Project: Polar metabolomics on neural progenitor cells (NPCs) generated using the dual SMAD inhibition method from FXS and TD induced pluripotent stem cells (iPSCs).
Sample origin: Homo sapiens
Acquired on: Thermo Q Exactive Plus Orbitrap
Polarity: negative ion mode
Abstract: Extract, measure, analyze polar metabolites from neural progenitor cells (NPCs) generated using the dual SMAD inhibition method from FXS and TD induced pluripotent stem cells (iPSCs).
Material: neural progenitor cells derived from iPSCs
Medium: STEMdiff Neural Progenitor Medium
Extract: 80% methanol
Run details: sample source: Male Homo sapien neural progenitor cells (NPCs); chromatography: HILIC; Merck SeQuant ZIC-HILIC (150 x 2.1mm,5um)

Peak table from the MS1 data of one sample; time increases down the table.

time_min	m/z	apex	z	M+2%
4.00	151.061	7.3e5	-	-
4.00	165.041	7.3e5	-	-
4.00	188.093	7.3e5	-	-
4.00	73.015	7.2e5	-	-
4.00	169.051	7.0e5	-	-
4.00	116.034	7.0e5	-	-
4.00	230.104	6.9e5	-	-
4.00	119.035	6.8e5	-	-
4.00	94.040	6.6e5	-	-
4.00	176.057	6.5e5	-	-
4.00	118.003	6.4e5	-	-
4.00	201.089	6.3e5	-	-
4.00	232.084	6.3e5	1	-
4.00	149.035	6.2e5	-	-
4.00	72.992	6.1e5	-	-
4.00	153.030	6.1e5	-	-
4.00	168.040	5.9e5	-	-
4.00	146.046	5.8e5	-	-
4.00	154.061	5.6e5	-	-
4.00	79.029	5.5e5	-	-
4.00	180.077	5.5e5	-	-
4.00	220.084	5.3e5	-	-
4.00	141.029	5.3e5	-	-
4.00	141.066	5.1e5	-	-
4.00	158.054	5.1e5	-	-
4.00	124.014	5.0e5	-	-
4.00	182.056	4.9e5	-	-
4.00	129.029	4.9e5	-	-
4.00	126.030	4.8e5	-	-
4.00	155.045	4.5e5	-	-
4.00	190.061	4.4e5	-	-
4.00	192.033	4.3e5	-	-
4.00	186.041	4.3e5	-	-
4.00	85.039	4.2e5	-	-
4.00	167.056	4.2e5	-	-
4.00	144.019	4.2e5	-	-
4.00	170.046	4.2e5	-	-
4.00	127.014	4.1e5	-	-
4.00	125.054	4.1e5	-	-
4.00	126.018	4.0e5	-	-
4.00	215.068	3.9e5	-	-
4.00	119.043	3.8e5	-	-
4.00	101.982	3.8e5	-	-
4.00	195.052	3.8e5	-	-
4.00	96.044	3.8e5	-	-
4.00	112.003	3.7e5	-	-
4.00	204.052	3.7e5	-	-
4.00	152.082	3.6e5	-	-
4.00	92.013	3.5e5	-	-
4.00	214.109	3.4e5	-	-
4.00	153.041	3.3e5	-	-
4.00	168.077	3.3e5	-	-
4.00	187.098	3.2e5	-	-
4.00	72.008	3.2e5	-	-
4.00	192.088	3.1e5	-	-
4.00	80.024	3.1e5	-	-
4.00	156.041	3.0e5	-	-
4.00	215.104	3.0e5	-	-
4.00	126.066	2.9e5	-	-
4.00	174.030	2.8e5	-	-
4.00	192.052	2.7e5	-	-
4.00	271.095	2.7e5	-	-
4.00	193.036	2.7e5	-	-
4.00	112.998	2.6e5	-	-
4.00	151.025	2.6e5	-	-
4.00	198.041	2.6e5	-	-
4.00	209.067	2.6e5	-	-
4.00	102.018	2.5e5	-	-
4.00	174.049	2.5e5	-	-
4.00	165.030	2.4e5	-	-
4.00	178.081	2.4e5	-	-
4.00	199.098	2.4e5	-	-
4.00	112.014	2.4e5	-	-
4.00	252.088	2.3e5	-	-
4.00	85.028	2.3e5	-	-
4.00	190.081	2.2e5	-	-
4.00	166.025	2.2e5	-	-
4.00	219.052	2.1e5	-	-
4.00	101.034	2.1e5	-	-
4.00	130.050	2.1e5	-	-
4.00	233.068	2.0e5	-	-
4.00	188.046	1.8e5	-	-
4.00	250.094	1.8e5	-	-
4.00	203.076	1.8e5	-	-
4.00	233.104	1.7e5	-	-
4.00	223.083	1.6e5	-	-
4.00	268.132	1.6e5	-	-
4.00	231.063	1.5e5	-	-
4.02	76.003	1.1e6	-	-
4.02	97.003	9.2e5	-	-
4.02	84.019	6.7e5	-	-
4.02	115.050	5.5e5	-	-
4.02	100.003	5.5e5	-	-
4.02	85.003	4.9e5	-	-
4.02	84.044	4.4e5	-	-
4.02	137.071	3.9e5	-	-
4.02	139.014	3.4e5	-	-
4.02	163.069	2.5e5	-	-
4.02	163.025	2.4e5	-	-
4.02	162.041	2.0e5	-	-
4.02	142.050	1.5e5	-	-
4.07	162.022	5.0e5	-	-
4.07	94.037	1.8e5	-	-
4.09	281.116	2.1e5	-	-
4.12	212.075	1.7e5	-	-
4.14	134.046	3.2e5	-	-
4.14	106.048	3.1e5	-	-
4.14	143.081	1.5e5	-	-
4.16	304.084	2.6e5	-	-
4.16	185.111	1.5e5	-	-
4.16	103.998	1.4e5	-	-
4.19	498.041	1.4e5	-	-
4.21	117.020	9.5e5	-	-
4.21	260.094	5.3e5	-	-
4.21	106.043	3.6e5	-	-
4.21	175.025	3.0e5	-	-
4.21	176.065	2.5e5	-	-
4.21	112.984	2.4e5	-	-
4.21	394.067	2.3e5	-	-
4.21	181.051	2.3e5	-	-
4.21	186.066	2.3e5	-	-
4.21	181.072	2.2e5	-	-
4.21	173.065	1.9e5	-	-
4.21	193.036	1.8e5	-	-
4.21	96.019	1.8e5	-	-
4.21	326.066	1.8e5	-	-
4.21	124.039	1.7e5	-	-
4.21	198.041	1.5e5	-	-
4.23	224.094	5.1e5	-	-
4.23	239.069	2.9e5	-	-
4.23	188.082	2.8e5	-	-
4.23	134.059	2.3e5	-	-
4.23	201.041	2.2e5	-	-
4.23	254.080	1.8e5	-	-
4.23	203.068	1.7e5	-	-
4.23	79.955	1.5e5	-	-
4.23	292.096	1.5e5	-	-
4.24	464.195	1.8e5	-	-
4.26	443.205	1.8e5	-	-
4.28	222.097	1.4e6	1	-
4.28	463.192	8.4e5	-	-
4.28	221.100	1.8e5	-	-
4.31	125.071	3.7e5	-	-
4.31	85.003	3.1e5	-	-
4.31	148.070	2.7e5	-	-
4.31	132.029	2.4e5	-	-
4.31	103.029	1.7e5	-	-
4.31	174.049	1.7e5	-	-
4.31	228.100	1.5e5	-	-
4.31	143.082	1.5e5	-	-
4.33	147.075	2.1e5	-	-
4.33	93.019	1.8e5	-	-
4.35	117.019	6.6e5	-	-
4.35	115.002	1.6e5	-	-
4.36	439.212	7.8e5	1	-
4.38	215.105	2.2e5	-	-
4.38	188.046	2.1e5	-	-
4.38	189.003	1.9e5	-	-
4.38	141.020	1.8e5	-	-
4.38	71.012	1.7e5	-	-
4.38	205.109	1.7e5	-	-
4.38	120.032	1.6e5	-	-
4.38	162.041	1.6e5	-	-
4.38	261.110	1.5e5	-	-
4.40	281.099	4.3e5	-	-
4.40	134.046	3.8e5	-	-
4.40	322.077	7.7e5	-	-
4.40	445.200	4.3e5	1	-
4.40	249.055	2.8e5	1	-
4.42	461.194	2.9e5	-	-
4.43	459.197	1.7e5	-	-
4.45	129.029	1.9e5	-	-
4.47	400.055	4.1e5	1	-
4.47	73.028	3.1e5	-	-
4.47	221.006	2.0e5	-	-
4.47	219.100	1.8e5	-	-
4.47	182.963	1.7e5	-	-
4.49	88.039	8.3e5	-	-
4.49	146.081	3.5e5	-	-
4.49	134.046	3.5e5	-	-
4.49	321.081	1.9e5	-	-
4.49	218.094	1.6e5	-	-
4.52	240.085	6.1e5	-	-
4.52	262.067	1.8e5	-	-
4.54	106.036	2.3e5	-	-
4.54	392.069	1.9e5	-	-
4.57	251.079	1.3e6	1	-
4.57	83.032	2.6e5	-	-
4.57	212.075	1.8e5	-	-
4.59	84.950	2.8e5	-	-
4.59	198.954	2.1e5	-	-
4.59	188.046	1.8e5	-	-
4.59	124.047	1.6e5	-	-
4.61	88.039	1.1e6	-	-
4.64	76.003	1.2e6	-	-
4.64	85.003	5.3e5	-	-
4.64	148.014	2.0e5	-	-
4.64	151.025	1.8e5	-	-
4.64	153.041	1.7e5	-	-
4.66	158.046	1.1e6	-	-
